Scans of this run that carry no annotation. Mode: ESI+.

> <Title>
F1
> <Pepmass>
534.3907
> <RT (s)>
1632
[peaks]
mz:95.083 int:5
mz:123.110 int:3
mz:130.160 int:6
mz:133.084 int:19
mz:141.008 int:4
mz:265.172 int:3
mz:267.259 int:15
mz:268.276 int:4
mz:281.166 int:43
mz:282.169 int:8
mz:283.166 int:6
mz:289.133 int:4
mz:303.127 int:4
mz:305.119 int:4
mz:325.192 int:47
mz:326.194 int:6
mz:327.186 int:4
mz:355.316 int:4
mz:369.220 int:18
mz:371.222 int:5
mz:393.165 int:6
mz:417.169 int:3
mz:461.175 int:4
mz:475.268 int:5
mz:476.275 int:6
mz:477.203 int:29
mz:478.206 int:14
mz:479.204 int:6
mz:503.300 int:3
mz:519.306 int:100
mz:520.312 int:22
mz:521.294 int:7
mz:531.386 int:8
mz:532.367 int:5
//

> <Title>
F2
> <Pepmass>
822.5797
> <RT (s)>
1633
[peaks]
mz:109.047 int:8
mz:109.099 int:19
mz:111.133 int:8
mz:136.023 int:9
mz:303.863 int:9
mz:329.163 int:23
mz:330.160 int:7
mz:357.145 int:11
mz:365.195 int:8
mz:366.227 int:8
mz:382.846 int:8
mz:383.118 int:8
mz:403.229 int:25
mz:404.261 int:9
mz:409.202 int:8
mz:415.222 int:9
mz:419.284 int:11
mz:423.300 int:39
mz:424.380 int:10
mz:425.218 int:92
mz:426.237 int:12
mz:441.191 int:10
mz:448.488 int:7
mz:474.270 int:8
mz:494.431 int:10
mz:503.306 int:10
mz:511.232 int:8
mz:603.284 int:9
mz:636.238 int:8
mz:667.812 int:9
mz:778.149 int:7
mz:805.554 int:20
mz:806.549 int:36
mz:807.539 int:60
mz:808.525 int:17
mz:822.570 int:100
//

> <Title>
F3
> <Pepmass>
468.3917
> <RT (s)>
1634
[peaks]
mz:133.085 int:12
mz:283.176 int:46
mz:284.181 int:5
mz:301.269 int:16
mz:363.304 int:8
mz:407.342 int:5
mz:451.361 int:100
mz:452.362 int:28
mz:453.366 int:6
mz:466.438 int:24
//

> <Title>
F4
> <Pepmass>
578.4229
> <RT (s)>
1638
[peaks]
mz:95.080 int:7
mz:105.066 int:6
mz:109.095 int:14
mz:119.083 int:5
mz:133.083 int:5
mz:265.162 int:5
mz:267.272 int:9
mz:268.265 int:6
mz:281.166 int:10
mz:283.174 int:4
mz:293.187 int:5
mz:301.137 int:8
mz:304.178 int:7
mz:309.179 int:5
mz:325.190 int:28
mz:328.148 int:5
mz:344.176 int:5
mz:353.214 int:6
mz:363.225 int:6
mz:369.217 int:31
mz:371.208 int:6
mz:372.230 int:5
mz:387.193 int:5
mz:397.236 int:11
mz:403.218 int:5
mz:404.306 int:8
mz:413.282 int:16
mz:417.360 int:5
mz:437.225 int:6
mz:519.317 int:8
mz:526.335 int:6
mz:560.395 int:5
mz:563.331 int:100
mz:564.337 int:40
mz:565.328 int:15
mz:576.441 int:8
//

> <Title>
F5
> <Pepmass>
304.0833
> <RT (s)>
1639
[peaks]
mz:93.067 int:48
mz:95.048 int:25
mz:95.079 int:26
mz:96.083 int:11
mz:103.053 int:14
mz:105.080 int:16
mz:106.065 int:8
mz:107.064 int:13
mz:108.078 int:10
mz:109.013 int:16
mz:117.061 int:11
mz:119.083 int:17
mz:121.012 int:13
mz:122.070 int:10
mz:124.078 int:11
mz:128.864 int:6
mz:137.091 int:55
mz:138.100 int:10
mz:149.091 int:11
mz:167.983 int:7
mz:168.074 int:10
mz:190.055 int:9
mz:258.212 int:9
mz:259.116 int:18
mz:261.163 int:17
mz:262.041 int:11
mz:269.252 int:10
mz:272.128 int:11
mz:274.150 int:10
mz:286.066 int:29
mz:287.083 int:12
mz:287.212 int:22
mz:288.127 int:13
mz:289.266 int:15
mz:290.156 int:7
mz:304.081 int:100
//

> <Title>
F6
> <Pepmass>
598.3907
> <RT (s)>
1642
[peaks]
mz:95.079 int:12
mz:97.096 int:4
mz:105.071 int:8
mz:107.086 int:4
mz:109.101 int:12
mz:119.082 int:5
mz:131.072 int:3
mz:133.090 int:7
mz:145.100 int:3
mz:271.247 int:9
mz:331.261 int:100
mz:332.266 int:26
mz:333.253 int:5
mz:347.237 int:4
mz:371.221 int:5
mz:417.290 int:6
mz:459.294 int:3
mz:477.316 int:6
mz:485.296 int:3
mz:487.403 int:3
mz:583.425 int:7
mz:591.342 int:6
mz:595.449 int:4
mz:596.309 int:5
//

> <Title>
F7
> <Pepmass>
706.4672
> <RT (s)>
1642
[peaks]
mz:97.071 int:3
mz:111.045 int:4
mz:283.171 int:3
mz:299.057 int:5
mz:299.215 int:15
mz:312.227 int:3
mz:335.227 int:5
mz:347.254 int:3
mz:357.157 int:6
mz:359.200 int:4
mz:361.230 int:3
mz:373.193 int:8
mz:374.116 int:3
mz:376.187 int:5
mz:395.159 int:3
mz:425.210 int:8
mz:431.236 int:8
mz:432.226 int:4
mz:485.308 int:9
mz:486.320 int:4
mz:497.215 int:3
mz:505.268 int:3
mz:509.465 int:3
mz:515.285 int:3
mz:537.518 int:3
mz:566.085 int:4
mz:661.460 int:4
mz:671.400 int:10
mz:672.383 int:4
mz:686.391 int:3
mz:686.508 int:3
mz:689.456 int:4
mz:703.456 int:22
mz:704.479 int:22
mz:704.806 int:8
mz:706.471 int:100
//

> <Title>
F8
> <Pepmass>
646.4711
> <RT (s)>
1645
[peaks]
mz:95.081 int:6
mz:107.087 int:5
mz:109.097 int:5
mz:133.087 int:6
mz:267.255 int:4
mz:283.171 int:6
mz:309.184 int:7
mz:319.176 int:5
mz:323.211 int:4
mz:327.210 int:10
mz:328.196 int:7
mz:335.161 int:72
mz:336.168 int:18
mz:337.171 int:9
mz:353.167 int:9
mz:359.227 int:4
mz:371.241 int:4
mz:376.196 int:15
mz:377.199 int:8
mz:391.281 int:6
mz:401.214 int:4
mz:419.252 int:6
mz:435.309 int:7
mz:443.372 int:4
mz:455.185 int:8
mz:507.276 int:6
mz:575.447 int:10
mz:612.401 int:4
mz:627.460 int:6
mz:629.436 int:100
mz:630.444 int:30
mz:631.442 int:47
mz:632.427 int:16
mz:643.310 int:4
mz:644.478 int:10
mz:646.463 int:36
//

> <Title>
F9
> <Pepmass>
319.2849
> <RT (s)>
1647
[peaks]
mz:89.048 int:45
mz:107.061 int:36
mz:109.100 int:60
mz:111.076 int:42
mz:117.087 int:47
mz:120.078 int:41
mz:127.102 int:40
mz:133.084 int:33
mz:148.035 int:27
mz:151.100 int:80
mz:165.065 int:38
mz:258.072 int:56
mz:259.041 int:40
mz:261.142 int:22
mz:262.173 int:39
mz:263.121 int:71
mz:263.210 int:30
mz:271.091 int:45
mz:271.228 int:36
mz:272.207 int:44
mz:276.181 int:39
mz:283.203 int:32
mz:285.091 int:46
mz:286.109 int:72
mz:287.155 int:38
mz:288.191 int:45
mz:289.097 int:100
mz:290.133 int:41
mz:300.264 int:24
mz:301.127 int:70
mz:303.225 int:55
mz:304.202 int:35
mz:305.166 int:21
mz:315.199 int:42
mz:315.928 int:24
mz:317.301 int:34
//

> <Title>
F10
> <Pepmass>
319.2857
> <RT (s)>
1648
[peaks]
mz:89.054 int:75
mz:91.055 int:56
mz:105.025 int:24
mz:107.088 int:70
mz:120.107 int:81
mz:133.086 int:78
mz:147.030 int:63
mz:147.109 int:30
mz:151.090 int:81
mz:261.111 int:60
mz:265.137 int:60
mz:271.083 int:54
mz:271.247 int:41
mz:272.201 int:25
mz:273.231 int:57
mz:275.109 int:43
mz:276.156 int:73
mz:284.035 int:14
mz:284.837 int:37
mz:286.746 int:29
mz:287.001 int:14
mz:287.834 int:13
mz:288.145 int:52
mz:289.110 int:41
mz:300.172 int:68
mz:301.193 int:100
mz:301.966 int:16
mz:303.170 int:32
mz:307.217 int:19
mz:317.118 int:54
mz:319.282 int:84
//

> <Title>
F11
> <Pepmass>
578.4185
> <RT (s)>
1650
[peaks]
mz:95.081 int:23
mz:109.098 int:26
mz:123.114 int:8
mz:133.085 int:14
mz:265.171 int:8
mz:267.266 int:10
mz:281.171 int:23
mz:297.240 int:9
mz:325.194 int:51
mz:326.190 int:15
mz:327.187 int:7
mz:337.307 int:8
mz:347.247 int:76
mz:348.250 int:22
mz:369.211 int:16
mz:371.226 int:9
mz:397.245 int:12
mz:407.196 int:7
mz:413.262 int:11
mz:415.252 int:8
mz:427.282 int:7
mz:428.253 int:11
mz:439.227 int:7
mz:441.271 int:12
mz:443.264 int:7
mz:503.314 int:8
mz:520.320 int:9
mz:522.230 int:9
mz:527.361 int:7
mz:545.356 int:8
mz:547.334 int:10
mz:563.329 int:100
mz:564.334 int:22
mz:565.321 int:11
mz:575.415 int:14
mz:576.340 int:11
//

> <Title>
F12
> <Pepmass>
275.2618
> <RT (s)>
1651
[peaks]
mz:91.048 int:72
mz:107.068 int:100
mz:110.054 int:37
mz:131.077 int:83
mz:142.077 int:41
mz:146.030 int:54
mz:259.144 int:65
mz:260.142 int:41
mz:261.135 int:55
mz:261.769 int:17
mz:265.124 int:55
//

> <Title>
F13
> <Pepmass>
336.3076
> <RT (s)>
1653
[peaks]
mz:89.056 int:10
mz:107.071 int:13
mz:111.122 int:3
mz:133.083 int:40
mz:134.084 int:5
mz:151.095 int:60
mz:152.108 int:6
mz:301.182 int:3
mz:319.282 int:100
mz:320.170 int:4
mz:320.289 int:22
mz:334.230 int:3
//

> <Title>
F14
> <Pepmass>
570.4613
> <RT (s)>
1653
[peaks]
mz:101.061 int:5
mz:105.066 int:5
mz:117.096 int:3
mz:133.086 int:10
mz:174.124 int:5
mz:273.244 int:9
mz:283.180 int:4
mz:297.237 int:47
mz:298.242 int:4
mz:299.152 int:3
mz:303.127 int:4
mz:309.193 int:3
mz:315.178 int:5
mz:315.295 int:15
mz:322.264 int:3
mz:327.197 int:8
mz:329.154 int:4
mz:347.256 int:4
mz:353.200 int:5
mz:358.156 int:4
mz:361.284 int:5
mz:363.300 int:3
mz:371.226 int:61
mz:372.231 int:10
mz:419.340 int:3
mz:422.358 int:3
mz:466.379 int:4
mz:484.254 int:4
mz:488.426 int:5
mz:509.405 int:5
mz:513.288 int:5
mz:553.427 int:100
mz:554.428 int:34
mz:555.404 int:3
mz:568.347 int:11
mz:568.478 int:5
//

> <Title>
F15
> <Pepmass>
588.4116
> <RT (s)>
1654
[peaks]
mz:96.047 int:37
mz:101.059 int:43
mz:133.089 int:93
mz:265.164 int:68
mz:285.284 int:66
mz:289.152 int:36
mz:297.248 int:75
mz:303.146 int:43
mz:309.188 int:77
mz:313.252 int:55
mz:314.198 int:40
mz:329.311 int:72
mz:355.300 int:52
mz:359.287 int:39
mz:361.153 int:43
mz:377.212 int:39
mz:379.281 int:45
mz:398.347 int:37
mz:400.251 int:61
mz:407.282 int:39
mz:415.244 int:58
mz:435.407 int:36
mz:480.315 int:40
mz:503.292 int:43
mz:530.247 int:40
mz:531.270 int:46
mz:533.282 int:39
mz:534.278 int:73
mz:536.471 int:40
mz:556.358 int:40
mz:569.343 int:39
mz:570.392 int:61
mz:573.376 int:44
mz:574.344 int:48
mz:575.350 int:48
mz:586.419 int:100
//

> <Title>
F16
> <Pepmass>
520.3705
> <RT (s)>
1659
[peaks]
mz:106.063 int:4
mz:118.063 int:16
mz:132.081 int:22
mz:133.081 int:3
mz:145.088 int:3
mz:174.130 int:26
mz:175.129 int:4
mz:317.202 int:3
mz:347.247 int:100
mz:348.250 int:22
mz:483.363 int:4
mz:504.341 int:7
mz:518.352 int:13
//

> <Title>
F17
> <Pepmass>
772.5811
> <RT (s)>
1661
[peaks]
mz:119.085 int:4
mz:146.106 int:4
mz:174.123 int:4
mz:255.226 int:5
mz:266.100 int:6
mz:280.156 int:5
mz:304.076 int:4
mz:321.220 int:6
mz:332.240 int:4
mz:333.156 int:8
mz:347.244 int:25
mz:348.260 int:9
mz:351.232 int:11
mz:354.264 int:4
mz:365.195 int:4
mz:367.259 int:9
mz:389.215 int:6
mz:389.310 int:6
mz:396.230 int:6
mz:407.213 int:6
mz:416.279 int:4
mz:423.307 int:12
mz:430.412 int:5
mz:436.258 int:4
mz:461.311 int:5
mz:463.311 int:7
mz:490.311 int:4
mz:494.285 int:5
mz:528.271 int:4
mz:596.307 int:4
mz:600.284 int:4
mz:701.449 int:4
mz:755.516 int:9
mz:756.575 int:4
mz:765.834 int:5
mz:772.583 int:100
//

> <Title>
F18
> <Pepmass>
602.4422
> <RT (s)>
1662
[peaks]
mz:95.082 int:11
mz:96.088 int:4
mz:106.073 int:4
mz:111.115 int:6
mz:131.077 int:4
mz:265.115 int:5
mz:270.242 int:5
mz:277.218 int:6
mz:283.173 int:21
mz:284.179 int:6
mz:303.251 int:5
mz:305.241 int:4
mz:340.282 int:4
mz:388.228 int:4
mz:391.298 int:5
mz:393.308 int:5
mz:415.241 int:4
mz:435.304 int:5
mz:479.360 int:4
mz:530.226 int:5
mz:531.412 int:22
mz:532.435 int:9
mz:547.267 int:5
mz:549.400 int:5
mz:567.420 int:7
mz:568.407 int:4
mz:569.367 int:4
mz:584.418 int:5
mz:585.415 int:100
mz:586.425 int:33
mz:587.414 int:59
mz:588.419 int:7
mz:589.359 int:4
mz:600.337 int:14
mz:600.523 int:5
mz:602.435 int:26
//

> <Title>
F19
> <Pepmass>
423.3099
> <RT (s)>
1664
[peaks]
mz:91.051 int:1
mz:105.066 int:1
mz:107.079 int:1
mz:110.057 int:1
mz:111.001 int:1
mz:113.031 int:1
mz:114.032 int:1
mz:117.066 int:1
mz:142.037 int:1
mz:175.137 int:1
mz:271.136 int:1
mz:279.228 int:2
mz:282.126 int:1
mz:289.149 int:1
mz:291.190 int:1
mz:299.144 int:3
mz:317.156 int:5
mz:327.144 int:1
mz:331.141 int:1
mz:337.291 int:1
mz:344.303 int:1
mz:351.306 int:5
mz:363.213 int:1
mz:365.194 int:3
mz:367.148 int:1
mz:370.307 int:1
mz:389.277 int:1
mz:393.188 int:1
mz:404.339 int:1
mz:406.360 int:1
mz:407.336 int:2
mz:409.328 int:1
mz:421.015 int:1
mz:421.211 int:2
mz:421.364 int:3
mz:423.307 int:100
//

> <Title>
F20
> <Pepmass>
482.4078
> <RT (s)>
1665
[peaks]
mz:89.054 int:5
mz:107.079 int:3
mz:130.151 int:4
mz:133.084 int:18
mz:271.255 int:3
mz:273.244 int:3
mz:277.217 int:3
mz:283.174 int:100
mz:284.174 int:11
mz:285.186 int:3
mz:426.181 int:9
mz:464.308 int:4
mz:465.376 int:85
mz:466.378 int:24
mz:480.460 int:43
//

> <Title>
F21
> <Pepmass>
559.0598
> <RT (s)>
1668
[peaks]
mz:95.079 int:14
mz:109.096 int:9
mz:131.067 int:8
mz:132.079 int:8
mz:133.087 int:34
mz:272.204 int:8
mz:285.133 int:7
mz:305.164 int:8
mz:309.180 int:10
mz:329.305 int:23
mz:333.196 int:10
mz:349.262 int:8
mz:392.295 int:8
mz:397.249 int:17
mz:403.226 int:11
mz:423.307 int:10
mz:487.395 int:54
mz:488.401 int:23
mz:501.257 int:8
mz:514.313 int:8
mz:523.370 int:30
mz:524.376 int:17
mz:527.293 int:7
mz:539.178 int:8
mz:539.257 int:7
mz:539.401 int:8
mz:540.397 int:10
mz:541.381 int:100
mz:542.382 int:29
mz:543.378 int:59
mz:544.386 int:18
mz:556.202 int:9
mz:556.322 int:16
mz:556.473 int:18
mz:557.310 int:24
mz:557.471 int:11
//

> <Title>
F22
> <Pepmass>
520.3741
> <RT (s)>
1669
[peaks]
mz:106.064 int:6
mz:117.089 int:4
mz:118.064 int:21
mz:130.064 int:4
mz:132.080 int:27
mz:133.083 int:6
mz:145.090 int:5
mz:146.094 int:3
mz:158.096 int:3
mz:159.104 int:8
mz:174.131 int:27
mz:175.136 int:5
mz:288.083 int:5
mz:317.203 int:4
mz:331.206 int:4
mz:345.230 int:6
mz:347.247 int:100
mz:348.249 int:31
mz:349.258 int:3
mz:504.354 int:4
mz:517.459 int:3
mz:518.354 int:14
mz:518.455 int:12
//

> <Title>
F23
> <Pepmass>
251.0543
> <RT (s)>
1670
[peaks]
mz:95.044 int:25
mz:97.065 int:29
mz:117.065 int:31
mz:126.921 int:14
mz:152.059 int:100
mz:175.008 int:39
//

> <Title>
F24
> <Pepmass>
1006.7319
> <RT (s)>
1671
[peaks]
mz:95.087 int:5
mz:109.097 int:3
mz:115.071 int:3
mz:123.119 int:5
mz:133.086 int:6
mz:172.097 int:3
mz:272.195 int:4
mz:301.223 int:2
mz:326.297 int:3
mz:347.241 int:16
mz:348.252 int:6
mz:357.141 int:4
mz:374.295 int:3
mz:383.153 int:3
mz:395.237 int:3
mz:424.316 int:2
mz:458.350 int:3
mz:475.319 int:3
mz:479.278 int:3
mz:520.350 int:3
mz:524.391 int:3
mz:536.346 int:4
mz:566.350 int:3
mz:607.314 int:2
mz:614.414 int:2
mz:619.832 int:3
mz:623.266 int:2
mz:653.389 int:3
mz:656.443 int:2
mz:657.393 int:3
mz:659.323 int:3
mz:804.405 int:2
mz:809.733 int:2
mz:972.688 int:4
mz:990.511 int:3
mz:1006.724 int:100
//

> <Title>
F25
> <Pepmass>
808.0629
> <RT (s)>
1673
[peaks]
mz:99.076 int:16
mz:107.084 int:16
mz:121.095 int:14
mz:133.083 int:32
mz:267.113 int:13
mz:296.200 int:15
mz:305.161 int:14
mz:309.190 int:14
mz:310.075 int:15
mz:329.192 int:18
mz:331.215 int:24
mz:347.236 int:44
mz:351.253 int:15
mz:352.315 int:28
mz:374.305 int:100
mz:375.313 int:25
mz:397.227 int:17
mz:409.213 int:49
mz:425.230 int:16
mz:430.218 int:14
mz:464.260 int:14
mz:520.363 int:23
mz:537.483 int:18
mz:546.257 int:17
mz:573.312 int:14
mz:590.403 int:15
mz:621.439 int:16
mz:658.252 int:14
mz:709.335 int:16
mz:749.433 int:14
mz:752.462 int:18
mz:773.497 int:18
mz:790.497 int:16
mz:793.425 int:15
mz:799.029 int:14
mz:800.521 int:36
//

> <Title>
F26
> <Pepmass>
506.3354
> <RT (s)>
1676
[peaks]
mz:105.073 int:4
mz:106.071 int:6
mz:121.063 int:6
mz:125.018 int:4
mz:130.154 int:5
mz:133.087 int:13
mz:136.061 int:69
mz:262.105 int:5
mz:295.181 int:58
mz:296.180 int:8
mz:297.182 int:23
mz:303.165 int:6
mz:332.174 int:4
mz:339.206 int:34
mz:340.213 int:13
mz:341.211 int:11
mz:349.143 int:9
mz:350.158 int:6
mz:363.270 int:5
mz:371.281 int:47
mz:372.294 int:6
mz:383.232 int:15
mz:448.212 int:6
mz:449.191 int:22
mz:468.421 int:5
mz:471.332 int:6
mz:474.256 int:6
mz:487.307 int:5
mz:488.299 int:5
mz:489.293 int:68
mz:490.300 int:11
mz:491.291 int:16
mz:492.277 int:26
mz:503.406 int:5
mz:504.448 int:26
mz:506.331 int:100
//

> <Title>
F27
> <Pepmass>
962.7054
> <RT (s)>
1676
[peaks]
mz:95.078 int:20
mz:109.104 int:45
mz:113.100 int:18
mz:119.081 int:25
mz:289.170 int:24
mz:295.156 int:17
mz:337.245 int:18
mz:357.147 int:28
mz:357.265 int:19
mz:394.171 int:25
mz:401.239 int:22
mz:423.301 int:36
mz:424.309 int:25
mz:425.114 int:19
mz:447.217 int:17
mz:451.193 int:17
mz:481.281 int:19
mz:497.272 int:21
mz:501.747 int:24
mz:506.344 int:18
mz:509.451 int:17
mz:514.244 int:17
mz:541.398 int:20
mz:572.324 int:18
mz:609.315 int:19
mz:612.156 int:17
mz:614.332 int:25
mz:653.266 int:25
mz:654.365 int:40
mz:681.427 int:22
mz:692.463 int:17
mz:718.553 int:17
mz:829.123 int:22
mz:928.639 int:18
mz:946.673 int:18
mz:962.702 int:100
//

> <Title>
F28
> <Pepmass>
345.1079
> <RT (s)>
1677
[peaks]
mz:102.122 int:11
mz:103.050 int:11
mz:105.066 int:17
mz:106.069 int:19
mz:109.010 int:12
mz:110.092 int:11
mz:116.062 int:10
mz:119.094 int:10
mz:132.081 int:14
mz:133.099 int:12
mz:136.017 int:27
mz:145.117 int:10
mz:156.160 int:9
mz:158.106 int:11
mz:258.016 int:9
mz:272.145 int:11
mz:277.217 int:10
mz:279.170 int:13
mz:283.178 int:9
mz:285.150 int:14
mz:286.788 int:9
mz:287.173 int:16
mz:289.157 int:9
mz:290.196 int:9
mz:301.181 int:10
mz:312.120 int:10
mz:315.178 int:15
mz:317.193 int:22
mz:326.272 int:10
mz:327.190 int:21
mz:327.696 int:14
mz:329.201 int:16
mz:331.218 int:9
mz:332.293 int:9
mz:343.200 int:28
mz:345.104 int:100
//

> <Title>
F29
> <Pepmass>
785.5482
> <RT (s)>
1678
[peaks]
mz:111.113 int:6
mz:116.067 int:13
mz:118.091 int:8
mz:133.083 int:20
mz:266.165 int:7
mz:274.196 int:8
mz:285.280 int:16
mz:286.280 int:6
mz:305.735 int:7
mz:309.203 int:8
mz:310.194 int:7
mz:326.223 int:8
mz:329.304 int:32
mz:349.782 int:19
mz:353.218 int:24
mz:374.283 int:8
mz:394.298 int:10
mz:415.249 int:7
mz:420.279 int:7
mz:423.289 int:7
mz:437.287 int:8
mz:439.243 int:7
mz:441.259 int:9
mz:463.220 int:10
mz:547.335 int:7
mz:559.362 int:7
mz:628.457 int:7
mz:679.396 int:7
mz:755.016 int:8
mz:768.526 int:13
mz:770.554 int:15
mz:771.566 int:8
mz:777.014 int:27
mz:777.534 int:24
mz:778.058 int:12
mz:785.544 int:100
//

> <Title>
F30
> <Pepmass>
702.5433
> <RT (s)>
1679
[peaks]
mz:133.086 int:3
mz:309.198 int:3
mz:345.107 int:2
mz:352.319 int:2
mz:371.218 int:3
mz:415.252 int:2
mz:459.280 int:4
mz:503.304 int:65
mz:504.306 int:22
mz:505.327 int:3
mz:509.458 int:4
mz:510.459 int:9
mz:511.462 int:6
mz:685.500 int:8
mz:686.513 int:4
mz:700.484 int:3
mz:702.535 int:100
//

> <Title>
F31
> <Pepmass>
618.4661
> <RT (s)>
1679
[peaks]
mz:121.069 int:24
mz:271.164 int:10
mz:273.215 int:13
mz:279.150 int:9
mz:291.232 int:100
mz:292.237 int:12
mz:303.152 int:16
mz:315.180 int:12
mz:317.120 int:12
mz:317.238 int:11
mz:323.179 int:13
mz:331.266 int:16
mz:333.260 int:12
mz:335.251 int:42
mz:345.093 int:9
mz:361.243 int:9
mz:377.278 int:9
mz:381.210 int:10
mz:399.239 int:76
mz:400.234 int:20
mz:403.226 int:12
mz:416.258 int:9
mz:431.213 int:9
mz:447.258 int:9
mz:525.374 int:88
mz:526.387 int:24
mz:566.370 int:9
mz:569.290 int:9
mz:572.383 int:9
mz:583.407 int:10
mz:585.358 int:9
mz:601.433 int:77
mz:602.433 int:31
mz:603.417 int:14
mz:615.473 int:27
mz:616.384 int:23
//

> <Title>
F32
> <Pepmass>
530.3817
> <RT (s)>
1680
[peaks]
mz:91.056 int:11
mz:101.063 int:8
mz:105.066 int:14
mz:107.078 int:10
mz:121.062 int:10
mz:133.094 int:11
mz:291.223 int:47
mz:292.199 int:9
mz:293.208 int:41
mz:294.215 int:9
mz:303.145 int:9
mz:309.196 int:11
mz:311.177 int:17
mz:315.166 int:10
mz:317.120 int:12
mz:327.201 int:17
mz:329.202 int:10
mz:331.238 int:10
mz:335.252 int:8
mz:339.188 int:8
mz:345.242 int:9
mz:353.206 int:8
mz:359.206 int:100
mz:360.204 int:12
mz:371.246 int:11
mz:385.184 int:11
mz:474.233 int:10
mz:476.260 int:15
mz:485.350 int:35
mz:486.361 int:14
mz:502.286 int:8
mz:510.414 int:9
mz:513.369 int:22
mz:527.545 int:8
mz:528.277 int:11
mz:528.462 int:53
//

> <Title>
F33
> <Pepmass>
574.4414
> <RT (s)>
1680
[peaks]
mz:105.069 int:14
mz:107.051 int:9
mz:121.062 int:17
mz:133.084 int:14
mz:269.167 int:17
mz:279.147 int:22
mz:287.239 int:10
mz:291.229 int:100
mz:292.232 int:19
mz:293.215 int:14
mz:303.159 int:12
mz:315.180 int:13
mz:317.128 int:9
mz:317.247 int:13
mz:331.254 int:21
mz:332.264 int:11
mz:335.257 int:53
mz:337.198 int:20
mz:347.247 int:13
mz:355.206 int:76
mz:356.208 int:14
mz:357.282 int:11
mz:359.185 int:9
mz:361.230 int:8
mz:399.247 int:10
mz:400.238 int:11
mz:403.230 int:18
mz:441.331 int:9
mz:481.347 int:47
mz:483.355 int:9
mz:529.368 int:10
mz:539.387 int:9
mz:557.398 int:87
mz:558.401 int:39
mz:572.307 int:16
mz:572.487 int:13
//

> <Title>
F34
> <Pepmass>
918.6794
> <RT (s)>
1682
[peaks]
mz:123.113 int:65
mz:262.124 int:59
mz:267.154 int:58
mz:298.307 int:67
mz:320.178 int:67
mz:333.261 int:61
mz:345.121 int:62
mz:346.193 int:71
mz:347.244 int:88
mz:355.265 int:92
mz:357.139 int:82
mz:358.166 int:61
mz:361.210 int:59
mz:371.245 int:68
mz:399.191 int:100
mz:399.320 int:59
mz:425.283 int:62
mz:462.263 int:98
mz:479.297 int:77
mz:481.321 int:82
mz:487.203 int:82
mz:488.273 int:68
mz:497.297 int:73
mz:498.238 int:74
mz:509.274 int:61
mz:520.317 int:86
mz:540.289 int:61
mz:548.263 int:68
mz:610.310 int:59
mz:622.276 int:67
mz:667.393 int:64
mz:670.418 int:61
mz:674.737 int:67
mz:694.616 int:62
mz:704.635 int:76
mz:887.629 int:64
//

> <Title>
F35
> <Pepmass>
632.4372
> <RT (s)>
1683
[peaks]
mz:87.039 int:3
mz:107.079 int:4
mz:109.104 int:3
mz:261.166 int:3
mz:289.155 int:3
mz:291.227 int:4
mz:292.232 int:2
mz:317.118 int:3
mz:323.236 int:2
mz:331.216 int:4
mz:335.256 int:4
mz:347.222 int:3
mz:355.194 int:2
mz:357.134 int:4
mz:373.175 int:2
mz:377.169 int:2
mz:380.328 int:18
mz:381.327 int:5
mz:397.253 int:2
mz:399.199 int:5
mz:428.326 int:2
mz:471.238 int:3
mz:477.316 int:2
mz:489.278 int:3
mz:529.363 int:4
mz:575.284 int:4
mz:577.291 int:2
mz:579.267 int:3
mz:589.556 int:2
mz:616.371 int:4
mz:617.410 int:5
mz:618.428 int:2
mz:619.333 int:3
mz:629.507 int:5
mz:630.416 int:8
mz:632.434 int:100
//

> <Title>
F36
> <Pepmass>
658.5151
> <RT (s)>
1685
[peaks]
mz:133.084 int:4
mz:327.197 int:3
mz:353.212 int:5
mz:371.227 int:4
mz:415.247 int:5
mz:459.279 int:100
mz:460.287 int:25
mz:461.274 int:4
mz:641.485 int:10
mz:642.489 int:4
mz:658.508 int:80
//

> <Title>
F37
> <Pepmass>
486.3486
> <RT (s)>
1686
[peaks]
mz:91.049 int:9
mz:103.057 int:6
mz:105.063 int:4
mz:106.067 int:5
mz:121.064 int:13
mz:129.069 int:4
mz:133.084 int:11
mz:271.174 int:6
mz:283.184 int:5
mz:289.127 int:5
mz:291.226 int:16
mz:292.236 int:7
mz:293.236 int:4
mz:305.244 int:14
mz:311.183 int:7
mz:315.178 int:100
mz:316.178 int:12
mz:317.175 int:8
mz:326.266 int:4
mz:335.264 int:7
mz:347.244 int:4
mz:371.076 int:4
mz:402.409 int:7
mz:403.408 int:4
mz:433.163 int:5
mz:441.320 int:25
mz:442.263 int:5
mz:443.332 int:6
mz:444.201 int:4
mz:453.317 int:6
mz:459.306 int:4
mz:469.341 int:5
mz:470.235 int:4
mz:483.499 int:4
mz:484.477 int:21
mz:486.350 int:33
//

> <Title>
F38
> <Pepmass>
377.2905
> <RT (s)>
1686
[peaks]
mz:93.063 int:14
mz:97.046 int:43
mz:100.068 int:16
mz:107.085 int:14
mz:112.020 int:13
mz:117.074 int:13
mz:119.984 int:14
mz:122.069 int:16
mz:133.081 int:13
mz:150.123 int:21
mz:158.098 int:17
mz:168.088 int:18
mz:234.165 int:14
mz:249.093 int:14
mz:261.107 int:16
mz:266.251 int:14
mz:275.133 int:15
mz:282.262 int:16
mz:288.126 int:14
mz:291.113 int:14
mz:313.194 int:15
mz:321.162 int:23
mz:329.229 int:14
mz:331.169 int:13
mz:332.228 int:18
mz:333.234 int:38
mz:335.184 int:16
mz:346.202 int:22
mz:348.269 int:17
mz:360.098 int:17
mz:361.232 int:23
mz:361.303 int:25
mz:362.298 int:17
mz:363.235 int:15
mz:374.278 int:23
mz:375.301 int:100
//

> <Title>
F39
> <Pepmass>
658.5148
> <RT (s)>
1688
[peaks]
mz:133.086 int:4
mz:309.193 int:3
mz:380.332 int:3
mz:415.248 int:5
mz:459.280 int:100
mz:460.284 int:25
mz:461.277 int:3
mz:641.482 int:8
mz:642.483 int:3
mz:658.510 int:84
//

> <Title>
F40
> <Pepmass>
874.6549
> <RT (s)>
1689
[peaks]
mz:95.086 int:100
mz:121.057 int:58
mz:311.218 int:44
mz:319.165 int:42
mz:329.249 int:52
mz:338.305 int:48
mz:345.093 int:43
mz:347.154 int:39
mz:353.214 int:43
mz:355.207 int:42
mz:357.185 int:64
mz:359.121 int:61
mz:369.226 int:40
mz:371.260 int:42
mz:383.292 int:39
mz:392.227 int:57
mz:393.252 int:73
mz:395.220 int:45
mz:399.233 int:42
mz:406.211 int:58
mz:428.208 int:54
mz:467.728 int:51
mz:475.230 int:41
mz:477.314 int:41
mz:488.269 int:54
mz:519.342 int:46
mz:577.525 int:53
mz:679.401 int:40
mz:725.280 int:42
mz:796.544 int:41
mz:821.315 int:48
mz:840.628 int:66
mz:841.593 int:95
mz:847.674 int:44
mz:858.645 int:51
mz:859.605 int:40
//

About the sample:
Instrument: micrOTOF-Q II
Preparation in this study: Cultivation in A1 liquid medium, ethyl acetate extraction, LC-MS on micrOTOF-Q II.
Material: bacterial culture extract
Run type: medium control
Medium: A1 liquid medium
Extract: ethyl acetate
Method: micrOTOF-Q II
Title: Marine Bacteria from Sao / Brazil
Accession: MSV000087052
